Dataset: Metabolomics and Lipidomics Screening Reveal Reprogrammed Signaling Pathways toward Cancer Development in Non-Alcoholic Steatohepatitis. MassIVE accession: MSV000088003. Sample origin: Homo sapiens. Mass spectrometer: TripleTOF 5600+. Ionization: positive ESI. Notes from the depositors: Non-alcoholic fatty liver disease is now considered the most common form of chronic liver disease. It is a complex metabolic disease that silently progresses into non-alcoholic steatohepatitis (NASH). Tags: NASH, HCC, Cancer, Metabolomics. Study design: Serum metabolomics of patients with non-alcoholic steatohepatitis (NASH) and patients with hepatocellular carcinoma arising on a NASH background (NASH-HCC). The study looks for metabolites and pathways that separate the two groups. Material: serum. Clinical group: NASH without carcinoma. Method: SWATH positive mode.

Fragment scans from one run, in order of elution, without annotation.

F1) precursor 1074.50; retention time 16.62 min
      Mass     Int. %
=====================
   416.211         20
   542.322         22
   558.295        100
   559.304         24
   560.284         27
  1052.870         23
  1059.986         27
  1064.675         18
  1071.591         23
  1072.920         18

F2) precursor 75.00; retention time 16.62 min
      Mass     Int. %
=====================
    53.000          8
    53.038          6
    56.047          8
    58.028          6
    59.048        100
    60.053         14
    61.034         12
    69.043         13
    70.062         10
    72.043          4

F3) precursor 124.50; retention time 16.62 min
      Mass     Int. %
=====================
    58.064         51
    59.048         21
    59.072         16
    65.037         14
    72.079         15
    73.064         15
   114.087          9
   118.085        100
   119.088          9
   121.029         10

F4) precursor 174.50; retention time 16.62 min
      Mass     Int. %
=====================
    65.038         15
    93.067         17
   105.069         18
   133.061         29
   135.043         50
   149.023         59
   149.116         15
   158.151        100
   163.125         16
   164.039         15

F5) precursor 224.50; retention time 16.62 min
      Mass     Int. %
=====================
   119.049         86
   129.068         36
   141.000         28
   149.025        100
   165.054         27
   205.158         67
   217.108         33
   219.179         25
   220.184         27
   222.111         31

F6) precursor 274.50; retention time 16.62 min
      Mass     Int. %
=====================
    57.069          6
   149.023        100
   150.027         13
   158.190          6
   205.083          6
   252.266         17
   256.296         12
   264.267         14
   270.314         89
   271.316         21

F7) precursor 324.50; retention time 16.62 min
      Mass     Int. %
=====================
   252.271         18
   253.270          7
   264.269         13
   282.280        100
   283.283         41
   284.287          5
   300.292         11
   304.306          5
   314.341         10
   322.269          6

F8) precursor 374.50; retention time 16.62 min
      Mass     Int. %
=====================
   119.047        100
   149.021         48
   237.108         71
   319.259         35
   338.213         30
   355.065         30
   357.275         55
   365.284         25
   366.301         20
   372.306         47

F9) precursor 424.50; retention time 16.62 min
      Mass     Int. %
=====================
   221.084         18
   357.281         30
   399.266         16
   402.233         20
   403.246         20
   406.267         17
   411.256         31
   415.154         23
   415.255         17
   416.317        100

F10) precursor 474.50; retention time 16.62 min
      Mass     Int. %
=====================
   104.108         24
   135.118         23
   184.073        100
   195.139         28
   337.274         38
   341.017         26
   429.092         19
   445.123         19
   464.297         51
   465.303         27

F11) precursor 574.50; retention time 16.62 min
      Mass     Int. %
=====================
   184.074         14
   337.272          9
   499.220         31
   555.182         20
   558.293        100
   559.296         39
   560.295         19
   561.297         11
   568.333         17
   569.335          9

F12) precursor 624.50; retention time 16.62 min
      Mass     Int. %
=====================
   355.068         72
   361.271         77
   558.293         36
   603.293         87
   606.294         54
   610.180        100
   611.187         90
   612.182         68
   613.186         39
   616.172         55

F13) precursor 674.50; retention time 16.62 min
      Mass     Int. %
=====================
   282.281        100
   300.292         98
   301.297         27
   429.095         23
   558.295         20
   616.176         21
   659.266         66
   660.251         32
   661.279         27
   674.506         59

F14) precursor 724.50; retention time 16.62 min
      Mass     Int. %
=====================
   184.074         96
   282.278        100
   300.291         60
   558.289         55
   701.386         86
   702.367         47
   708.439         49
   710.409         87
   716.520         52
   722.435         68

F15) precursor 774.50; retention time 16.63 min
      Mass     Int. %
=====================
   184.074         58
   558.297          8
   737.457          9
   758.227          7
   758.571        100
   759.228         11
   759.575         47
   760.573         33
   761.591         13
   770.573          7

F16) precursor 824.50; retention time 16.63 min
      Mass     Int. %
=====================
   184.072         37
   542.312         31
   558.295         56
   804.538         38
   806.556         55
   807.562         37
   810.579         50
   820.518        100
   821.517         65
   822.523         35

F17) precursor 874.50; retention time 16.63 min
      Mass     Int. %
=====================
   282.275         26
   300.288         32
   499.235         36
   542.326         45
   558.290        100
   559.290         24
   859.286         25
   862.603         24
   865.010         22
   869.439         22

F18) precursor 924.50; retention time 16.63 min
      Mass     Int. %
=====================
   542.316         33
   543.339         22
   558.301        100
   559.304         27
   582.302         21
   913.384         34
   914.535         25
   920.526         25
   921.496         34
   922.413         21

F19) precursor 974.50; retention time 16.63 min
      Mass     Int. %
=====================
   520.285         18
   542.323         52
   543.323         20
   558.291        100
   559.302         36
   696.386         18
   955.468         23
   960.578         19
   967.540         28
   972.147         20

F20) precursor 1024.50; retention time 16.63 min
      Mass     Int. %
=====================
   543.321         15
   558.296        100
   559.298         33
   560.293         21
   582.295         20
  1003.491         17
  1007.592         23
  1012.571         15
  1015.289         14
  1021.419         15

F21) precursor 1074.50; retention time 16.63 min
      Mass     Int. %
=====================
   558.291        100
   559.291         29
  1051.235         61
  1054.555         41
  1055.609         48
  1056.562         38
  1063.592         31
  1064.592         31
  1067.582         30
  1068.231         33

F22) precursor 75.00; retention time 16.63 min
      Mass     Int. %
=====================
    51.022          3
    53.001         13
    53.039          6
    55.054          5
    59.049        100
    60.051          8
    60.077          5
    61.030         12
    69.042         13
    72.044          4

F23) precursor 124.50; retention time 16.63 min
      Mass     Int. %
=====================
    58.067         43
    59.050         34
    59.074         16
    65.041         11
    72.082         13
    73.066         15
   106.067         10
   118.087        100
   119.092         10
   121.035         14

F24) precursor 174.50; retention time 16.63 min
      Mass     Int. %
=====================
   131.082         16
   135.045         33
   135.112         24
   149.025         45
   158.101         20
   158.154        100
   162.112         28
   163.042         18
   163.122         16
   170.087         25

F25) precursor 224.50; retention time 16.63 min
      Mass     Int. %
=====================
    77.040         35
    91.055         40
    93.070         48
   119.050        100
   149.023        100
   159.068         39
   165.056         32
   205.160         91
   220.187         39
   222.126         31

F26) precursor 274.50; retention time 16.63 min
      Mass     Int. %
=====================
    57.071          5
   149.023         98
   150.026         13
   158.190          8
   205.085          6
   252.269         21
   256.300         12
   264.269         15
   270.315        100
   271.320         26

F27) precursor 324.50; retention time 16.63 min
      Mass     Int. %
=====================
   252.270         13
   264.269          9
   265.267          6
   282.279        100
   283.283         36
   300.290          6
   312.325          6
   314.341          7
   320.294          6
   322.275          5

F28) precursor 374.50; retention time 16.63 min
      Mass     Int. %
=====================
   119.048        100
   149.022         32
   237.111         70
   319.260         20
   338.219         16
   353.207         17
   357.277         26
   365.168         15
   365.288         22
   372.307         51

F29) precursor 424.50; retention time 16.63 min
      Mass     Int. %
=====================
   237.112         15
   295.104         17
   357.282         15
   403.245         15
   409.241         23
   411.248         30
   415.144         38
   416.314        100
   417.323         30
   421.257         14

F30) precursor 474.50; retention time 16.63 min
      Mass     Int. %
=====================
   104.106         27
   135.115         22
   184.073        100
   195.136         26
   337.270         31
   341.017         21
   445.120         18
   449.287         18
   464.285         56
   465.302         21

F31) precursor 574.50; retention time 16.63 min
      Mass     Int. %
=====================
   184.075         13
   337.274         10
   499.222         29
   555.182         24
   558.295        100
   559.300         33
   560.296         19
   561.289         11
   568.333         18
   569.330         10

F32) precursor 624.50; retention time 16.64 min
      Mass     Int. %
=====================
   355.069         57
   361.271         82
   558.290         46
   603.288         67
   606.293         54
   610.179        100
   611.177         49
   615.442         32
   616.174         62
   619.485         31

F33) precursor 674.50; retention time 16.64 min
      Mass     Int. %
=====================
   282.279         73
   300.289        100
   429.085         26
   558.290         26
   653.359         19
   659.257         76
   660.269         29
   661.265         24
   665.305         27
   674.495         62

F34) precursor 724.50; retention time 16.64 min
      Mass     Int. %
=====================
   184.073         75
   282.276         65
   300.286        100
   520.279         55
   558.299         75
   703.388         50
   705.406         52
   710.412         51
   712.428         60
   721.440         53

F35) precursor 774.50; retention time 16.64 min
      Mass     Int. %
=====================
   184.075         60
   558.294          9
   737.456         10
   754.446         10
   758.227         10
   758.564        100
   759.578         50
   760.577         42
   761.592         14
   770.521          8

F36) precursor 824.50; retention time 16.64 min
      Mass     Int. %
=====================
   184.071         43
   558.290         70
   804.542         40
   806.554         52
   807.547         48
   808.573         49
   810.555         44
   816.486         60
   820.517        100
   821.522         70

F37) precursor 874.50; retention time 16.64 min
      Mass     Int. %
=====================
   282.275         20
   300.286         30
   520.291         27
   542.321         48
   558.288        100
   559.303         24
   582.299         22
   858.448         23
   868.508         21
   869.498         24

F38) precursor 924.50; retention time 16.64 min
      Mass     Int. %
=====================
   542.319         38
   558.291        100
   559.311         33
   582.300         28
   902.597         23
   905.480         26
   908.285         34
   908.542         23
   911.546         33
   920.521         28

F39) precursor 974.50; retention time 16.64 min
      Mass     Int. %
=====================
   520.282         29
   542.320         54
   558.297        100
   582.292         35
   697.193         29
   960.147         31
   960.558         39
   963.956         28
   966.650         48
   967.528         39

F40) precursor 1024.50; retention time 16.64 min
      Mass     Int. %
=====================
   416.216         12
   542.315         24
   558.292        100
   559.299         31
   566.334         18
   582.293         34
  1002.412         12
  1012.541         15
  1013.630         19
  1017.304         14

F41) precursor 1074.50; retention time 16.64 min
      Mass     Int. %
=====================
   520.281         24
   558.292        100
   559.286         30
   582.292         35
  1052.599         24
  1055.564         26
  1057.241         33
  1061.642         25
  1071.533         33
  1072.054         45

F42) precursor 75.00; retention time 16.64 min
      Mass     Int. %
=====================
    51.021          3
    53.000         19
    58.063          4
    59.050        100
    60.058          4
    60.080         10
    61.033         17
    69.046         16
    70.065         11
    72.079          4

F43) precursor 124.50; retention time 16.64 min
      Mass     Int. %
=====================
    58.065         55
    59.049         28
    59.071         17
    65.039         19
    72.079         12
    73.064          9
    91.053         14
   114.093         13
   118.087        100
   121.030         13

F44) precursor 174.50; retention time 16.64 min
      Mass     Int. %
=====================
   133.066         21
   135.046         31
   135.109         19
   149.025         35
   152.143         18
   158.098         23
   158.155        100
   162.115         22
   163.041         19
   164.105         23

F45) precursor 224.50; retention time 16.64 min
      Mass     Int. %
=====================
    93.070         35
   119.050         73
   149.024        100
   159.066         34
   165.057         44
   177.130         29
   193.158         21
   205.160         67
   217.107         23
   219.178         35

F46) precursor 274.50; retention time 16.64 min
      Mass     Int. %
=====================
    57.070          6
   149.024        100
   150.026         17
   158.190          8
   205.089          6
   252.269         15
   256.300         12
   264.267         11
   270.315         79
   271.320         20

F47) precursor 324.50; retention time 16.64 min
      Mass     Int. %
=====================
   252.268         12
   253.274          5
   264.271          8
   282.279        100
   283.283         31
   284.287          6
   300.289          6
   314.342          8
   320.290          7
   322.270         10

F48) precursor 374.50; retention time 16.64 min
      Mass     Int. %
=====================
   119.048        100
   149.023         39
   237.111         86
   319.262         24
   337.271         25
   353.200         23
   357.279         22
   365.293         27
   367.181         26
   372.309         77

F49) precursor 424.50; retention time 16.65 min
      Mass     Int. %
=====================
   147.078         13
   237.115         15
   323.276         18
   341.285         23
   363.258         14
   403.244         16
   411.251         32
   415.144         21
   416.316        100
   417.319         26

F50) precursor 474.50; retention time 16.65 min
      Mass     Int. %
=====================
   104.107         28
   135.116         27
   184.074        100
   195.140         24
   337.274         26
   341.020         26
   464.288         43
   465.311         16
   471.271         16
   472.284         19

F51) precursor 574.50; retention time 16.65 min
      Mass     Int. %
=====================
   184.074         13
   499.223         31
   500.228         10
   523.224         11
   555.186         22
   558.297        100
   559.299         36
   560.297         18
   568.337         21
   569.333         10

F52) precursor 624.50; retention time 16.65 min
      Mass     Int. %
=====================
   355.067         52
   361.272         68
   558.291         47
   603.283         55
   606.291         58
   610.177        100
   611.185         55
   612.179         50
   615.438         29
   616.177         57

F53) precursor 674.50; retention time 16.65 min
      Mass     Int. %
=====================
   282.278         90
   283.280         30
   300.288        100
   429.092         30
   616.179         29
   655.312         26
   657.463         31
   659.253         73
   660.254         29
   674.507         68

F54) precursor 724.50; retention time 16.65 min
      Mass     Int. %
=====================
   184.073        100
   282.281         68
   300.289         66
   558.302         57
   703.399         60
   705.427        100
   711.406         67
   713.317         62
   721.395         73
   722.411         93

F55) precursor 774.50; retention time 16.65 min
      Mass     Int. %
=====================
   184.074         48
   395.124         13
   558.305          9
   758.225         14
   758.567        100
   759.570         48
   760.578         32
   761.217          7
   761.581         11
   762.577          8

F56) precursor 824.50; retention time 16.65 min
      Mass     Int. %
=====================
   184.072         48
   542.313         35
   558.290         79
   801.482         41
   804.370         39
   804.551         34
   806.565         38
   808.568         58
   820.517        100
   821.526         52

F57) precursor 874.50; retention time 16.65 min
      Mass     Int. %
=====================
   300.291         24
   542.316         36
   558.298        100
   559.300         26
   582.290         22
   853.516         24
   860.589         23
   862.432         27
   863.437         23
   869.479         21

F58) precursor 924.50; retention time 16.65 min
      Mass     Int. %
=====================
   542.323         35
   558.302        100
   582.299         37
   583.289         37
   908.261         28
   913.512         31
   919.488         34
   920.527         30
   921.541         31
   921.998         31

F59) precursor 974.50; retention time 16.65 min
      Mass     Int. %
=====================
   542.321        100
   543.321         41
   558.295        100
   582.292         51
   678.405         49
   951.648         50
   957.496         46
   959.468         44
   961.583         53
   966.478         82

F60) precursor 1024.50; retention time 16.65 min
      Mass     Int. %
=====================
   558.289        100
   559.296         50
   582.287         28
  1001.672         33
  1002.607         26
  1003.472         32
  1005.518         29
  1012.585         29
  1014.570         27
  1020.590         23
